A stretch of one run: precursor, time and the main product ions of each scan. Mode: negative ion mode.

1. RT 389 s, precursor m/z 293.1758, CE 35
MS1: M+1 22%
<moz>61.987 71.013 79.956 146.965 192.115 220.147 221.154 236.105 293.178</moz>
<int>6.3 7.8 4.4 2.6 4.9 43.8 100.0 88.6 27.3</int>

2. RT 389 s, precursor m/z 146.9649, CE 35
<moz>61.987 105.045</moz>
<int>100.0 2.4</int>

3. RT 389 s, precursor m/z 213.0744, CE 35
<moz>63.961 64.969 92.049 93.053 136.043 141.001 142.004 147.100 149.116 213.078</moz>
<int>9.7 20.6 3.1 3.3 2.5 3.5 4.7 7.7 10.7 100.0</int>

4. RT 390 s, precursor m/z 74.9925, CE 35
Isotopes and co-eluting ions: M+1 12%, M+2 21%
<moz>59.966 65.882 74.993</moz>
<int>2.9 0.5 100.0</int>

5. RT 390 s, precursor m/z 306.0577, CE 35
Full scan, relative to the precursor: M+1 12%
<moz>61.987 94.980 119.898 119.950 153.179 166.053 197.998 279.069 281.934</moz>
<int>100.0 19.4 2.4 2.2 2.4 5.5 2.3 2.2 2.3</int>

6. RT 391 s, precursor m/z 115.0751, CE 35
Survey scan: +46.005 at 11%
<moz>51.029 59.013 71.013 71.049 73.039 74.993 97.930 115.075</moz>
<int>5.6 37.0 10.3 16.8 13.1 9.5 9.0 100.0</int>

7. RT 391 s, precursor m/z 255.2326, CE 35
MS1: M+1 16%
<moz>219.775 255.233</moz>
<int>0.5 100.0</int>

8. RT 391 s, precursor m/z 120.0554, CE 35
<moz>56.037 61.987 79.029 90.918 94.051 120.056</moz>
<int>2.0 8.5 6.7 1.9 1.6 100.0</int>

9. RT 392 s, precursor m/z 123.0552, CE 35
<moz>52.983 56.995 58.029 64.018 81.045 82.028 123.055</moz>
<int>7.9 24.4 19.6 13.8 85.4 42.4 100.0</int>

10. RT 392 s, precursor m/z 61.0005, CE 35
<moz>60.992</moz>
<int>100.0</int>

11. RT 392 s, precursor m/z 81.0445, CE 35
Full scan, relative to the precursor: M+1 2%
<moz>64.018 65.013 81.045</moz>
<int>5.5 18.2 100.0</int>

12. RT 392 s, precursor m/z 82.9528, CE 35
<moz>66.958 82.953</moz>
<int>5.7 100.0</int>

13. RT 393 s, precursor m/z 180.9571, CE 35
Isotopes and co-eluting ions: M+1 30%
<moz>61.987 74.993 78.958 80.916 95.975 140.965 158.975 180.958</moz>
<int>3.4 100.0 2.1 2.7 3.9 44.6 14.2 4.2</int>

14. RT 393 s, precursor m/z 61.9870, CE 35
<moz>61.987 61.995</moz>
<int>100.0 16.5</int>

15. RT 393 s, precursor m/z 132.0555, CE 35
<moz>50.002 64.018 65.013 67.029 77.013 81.045 91.029 93.000 105.045 132.056</moz>
<int>5.6 5.1 15.0 52.6 7.0 14.1 100.0 6.1 30.2 91.6</int>

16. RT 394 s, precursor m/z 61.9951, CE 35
<moz>61.987 61.995</moz>
<int>100.0 16.5</int>

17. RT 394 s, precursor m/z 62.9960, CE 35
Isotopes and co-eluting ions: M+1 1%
<moz>62.996</moz>
<int>100.0</int>

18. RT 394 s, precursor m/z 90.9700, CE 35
<moz>50.002 57.023 59.013 59.966 64.018 74.990 75.961 90.970</moz>
<int>52.3 3.2 16.7 8.8 10.0 52.2 13.7 100.0</int>

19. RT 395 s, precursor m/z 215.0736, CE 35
<moz>65.957 66.965 92.049 93.053 142.996 144.000 144.008 147.100 149.116 215.074</moz>
<int>11.1 19.7 2.8 3.2 3.6 4.5 4.0 8.2 13.0 100.0</int>

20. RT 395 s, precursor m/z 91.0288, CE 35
<moz>50.002 59.013 59.966 64.018 65.013 72.877 73.057 74.990 75.961 91.029</moz>
<int>22.9 5.9 2.6 5.6 2.4 1.5 1.9 24.9 4.6 100.0</int>

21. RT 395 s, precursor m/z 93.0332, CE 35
<moz>56.984 65.013 65.039 65.997 66.034 73.010 73.053 74.990 80.894 93.033</moz>
<int>0.6 3.7 1.4 2.3 0.7 4.1 0.6 1.6 0.6 100.0</int>

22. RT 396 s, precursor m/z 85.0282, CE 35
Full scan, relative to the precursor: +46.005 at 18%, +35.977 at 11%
<moz>68.955 85.028</moz>
<int>78.6 100.0</int>

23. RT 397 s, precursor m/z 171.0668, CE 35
<moz>65.013 79.956 81.045 89.013 96.959 105.045 127.075 130.040 144.056 171.067</moz>
<int>38.7 21.5 8.4 18.2 44.2 21.5 18.2 13.9 38.1 100.0</int>

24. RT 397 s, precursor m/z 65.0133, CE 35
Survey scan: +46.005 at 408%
<moz>54.080 65.013</moz>
<int>0.5 100.0</int>

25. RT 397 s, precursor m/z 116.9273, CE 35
<moz>57.033 63.092 71.049 73.028 89.916 90.009 91.894 99.925 116.927</moz>
<int>0.5 0.5 0.9 1.5 0.6 2.8 0.6 21.4 100.0</int>

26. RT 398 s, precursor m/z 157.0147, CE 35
<moz>65.013 74.993 78.972 79.980 90.970 92.049 93.053 115.029 130.040 157.015</moz>
<int>6.6 17.1 5.7 6.2 35.9 14.5 62.1 5.6 15.5 100.0</int>

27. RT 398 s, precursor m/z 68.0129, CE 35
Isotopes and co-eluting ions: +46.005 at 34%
<moz>50.002 65.386 65.997 66.170 68.013</moz>
<int>37.0 1.3 3.0 1.2 100.0</int>

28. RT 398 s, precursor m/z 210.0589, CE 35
<moz>61.987 63.961 64.969 92.049 141.001 146.096 156.012 156.056 183.067 210.059</moz>
<int>9.4 14.7 15.2 8.0 73.5 4.0 60.4 3.2 4.3 100.0</int>

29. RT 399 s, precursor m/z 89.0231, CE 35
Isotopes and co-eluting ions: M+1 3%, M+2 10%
<moz>71.013 79.982 80.052 87.007 89.023</moz>
<int>3.5 0.7 0.6 2.1 100.0</int>

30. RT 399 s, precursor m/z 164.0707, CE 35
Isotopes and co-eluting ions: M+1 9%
<moz>61.987 72.008 120.044 147.044 149.009 164.071</moz>
<int>4.2 30.5 6.8 100.0 2.0 57.2</int>

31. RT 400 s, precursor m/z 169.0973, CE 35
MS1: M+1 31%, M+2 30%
<moz>61.987 66.991 76.000 84.950 94.979 142.040 169.097</moz>
<int>12.5 5.2 4.3 13.1 11.5 12.1 100.0</int>

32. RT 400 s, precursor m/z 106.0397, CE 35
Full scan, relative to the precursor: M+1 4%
<moz>59.995 64.018 65.013 79.029 106.040</moz>
<int>4.3 11.1 15.2 0.8 100.0</int>

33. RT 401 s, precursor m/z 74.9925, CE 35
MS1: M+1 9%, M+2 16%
<moz>59.966 74.993</moz>
<int>1.4 100.0</int>

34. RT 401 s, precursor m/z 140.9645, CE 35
<moz>63.961 74.993 96.959</moz>
<int>13.0 100.0 2.7</int>

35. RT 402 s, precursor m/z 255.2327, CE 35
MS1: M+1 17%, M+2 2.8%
<moz>255.233</moz>
<int>100.0</int>

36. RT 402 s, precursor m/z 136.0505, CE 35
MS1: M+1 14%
<moz>55.024 65.013 65.997 67.029 92.025 93.028 94.040 106.040 118.040 136.051</moz>
<int>34.0 55.8 58.5 53.2 43.1 35.7 52.2 62.2 89.1 100.0</int>

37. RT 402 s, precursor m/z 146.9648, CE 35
<moz>61.987 105.045</moz>
<int>100.0 3.2</int>

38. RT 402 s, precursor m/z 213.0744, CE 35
<moz>63.961 64.969 92.049 93.053 136.043 141.001 142.004 147.100 149.116 213.078</moz>
<int>10.1 20.8 2.9 3.4 2.6 3.1 4.7 7.1 11.7 100.0</int>

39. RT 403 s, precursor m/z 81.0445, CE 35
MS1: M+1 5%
<moz>64.018 65.013 81.045</moz>
<int>5.7 17.2 100.0</int>

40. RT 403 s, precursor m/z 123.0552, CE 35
<moz>56.995 58.029 59.025 64.018 65.013 73.976 81.045 82.029 96.044 123.055</moz>
<int>17.0 16.3 7.9 10.6 12.5 7.0 100.0 46.6 9.2 68.4</int>

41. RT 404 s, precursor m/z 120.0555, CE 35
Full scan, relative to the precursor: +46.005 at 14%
<moz>61.987 65.013 65.997 79.029 101.071 105.032 118.040 120.056</moz>
<int>8.4 3.3 2.1 4.0 2.0 2.2 1.7 100.0</int>

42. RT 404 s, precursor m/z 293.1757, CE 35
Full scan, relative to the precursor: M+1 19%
<moz>61.987 71.013 79.956 94.081 96.959 192.115 220.146 221.154 236.105 293.177</moz>
<int>3.2 6.5 5.3 2.3 2.7 6.4 46.2 100.0 79.6 26.2</int>

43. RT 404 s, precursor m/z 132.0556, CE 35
<moz>50.002 64.018 65.013 67.029 77.013 81.045 91.029 93.000 105.045 132.056</moz>
<int>3.8 4.7 15.8 70.5 4.9 17.2 89.0 9.7 29.7 100.0</int>

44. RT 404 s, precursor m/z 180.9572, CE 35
<moz>61.987 74.993 75.993 140.965 158.975 180.957</moz>
<int>2.5 100.0 2.1 43.3 16.6 2.6</int>

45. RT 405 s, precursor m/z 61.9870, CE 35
<moz>61.987 61.995</moz>
<int>100.0 21.1</int>

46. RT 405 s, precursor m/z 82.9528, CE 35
<moz>66.958 82.953</moz>
<int>5.7 100.0</int>

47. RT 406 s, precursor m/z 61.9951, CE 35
<moz>61.987 61.995</moz>
<int>100.0 20.4</int>

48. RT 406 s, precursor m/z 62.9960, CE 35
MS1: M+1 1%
<moz>60.992 62.996</moz>
<int>0.5 100.0</int>

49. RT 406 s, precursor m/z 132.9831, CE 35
<moz>65.013 74.990 74.993 91.029 92.024 92.032 93.000 106.040 106.048 132.983</moz>
<int>17.5 9.7 8.5 14.2 5.7 5.7 54.2 21.3 5.8 100.0</int>

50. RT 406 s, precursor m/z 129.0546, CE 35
<moz>52.882 58.301 61.486 61.577 64.179 65.123 68.039 85.028 104.242 117.295</moz>
<int>78.0 92.9 78.5 79.9 78.8 89.3 100.0 91.8 77.5 78.4</int>

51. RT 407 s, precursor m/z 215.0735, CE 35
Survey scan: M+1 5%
<moz>65.957 66.965 93.053 142.996 144.000 144.008 147.100 149.116 159.011 215.074</moz>
<int>11.7 22.2 3.8 3.6 4.5 4.9 8.0 12.7 3.0 100.0</int>

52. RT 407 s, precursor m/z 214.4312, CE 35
<moz>64.969 65.957 66.965 92.049 138.039 142.996 146.097 148.112 150.119 158.007</moz>
<int>11.3 45.2 100.0 27.6 22.2 40.3 34.1 52.1 7.0 20.0</int>

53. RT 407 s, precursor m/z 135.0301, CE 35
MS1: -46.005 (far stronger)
<moz>50.912 59.023 65.013 69.932 73.064 92.024 94.980 135.030</moz>
<int>3.0 3.0 5.4 3.1 4.2 93.7 6.8 100.0</int>

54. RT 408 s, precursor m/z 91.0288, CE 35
<moz>50.002 55.919 59.013 59.966 64.018 65.013 74.990 75.961 85.033 91.029</moz>
<int>23.7 1.2 3.5 3.2 5.4 2.1 21.6 4.3 1.2 100.0</int>

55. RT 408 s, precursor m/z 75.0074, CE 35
<moz>59.966</moz>
<int>100.0</int>

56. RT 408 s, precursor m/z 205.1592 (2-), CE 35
<moz>56.995 166.054 205.159</moz>
<int>2.3 3.2 100.0</int>

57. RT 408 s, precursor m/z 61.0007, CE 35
<moz>60.992</moz>
<int>100.0</int>

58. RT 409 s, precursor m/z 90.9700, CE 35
<moz>50.002 59.013 59.966 64.006 64.018 65.013 73.051 74.990 75.961 90.970</moz>
<int>61.1 9.7 6.6 3.1 11.6 7.4 2.8 46.6 3.7 100.0</int>

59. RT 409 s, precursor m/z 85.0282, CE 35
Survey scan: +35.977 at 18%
<moz>68.955 85.028</moz>
<int>69.9 100.0</int>

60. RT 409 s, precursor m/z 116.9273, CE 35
<moz>73.028 90.008 99.925 116.927</moz>
<int>1.6 2.1 20.2 100.0</int>

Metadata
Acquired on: Q Exactive
Study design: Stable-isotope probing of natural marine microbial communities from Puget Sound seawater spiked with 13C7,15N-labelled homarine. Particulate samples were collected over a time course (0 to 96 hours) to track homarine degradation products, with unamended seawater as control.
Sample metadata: run type: pooled QC; method: HILIC negative mode DDA; chromatography: HILIC; SeQuant ZIC- pHILIC (150 x 2.1mm,5um); material: Marine particulate matter
Data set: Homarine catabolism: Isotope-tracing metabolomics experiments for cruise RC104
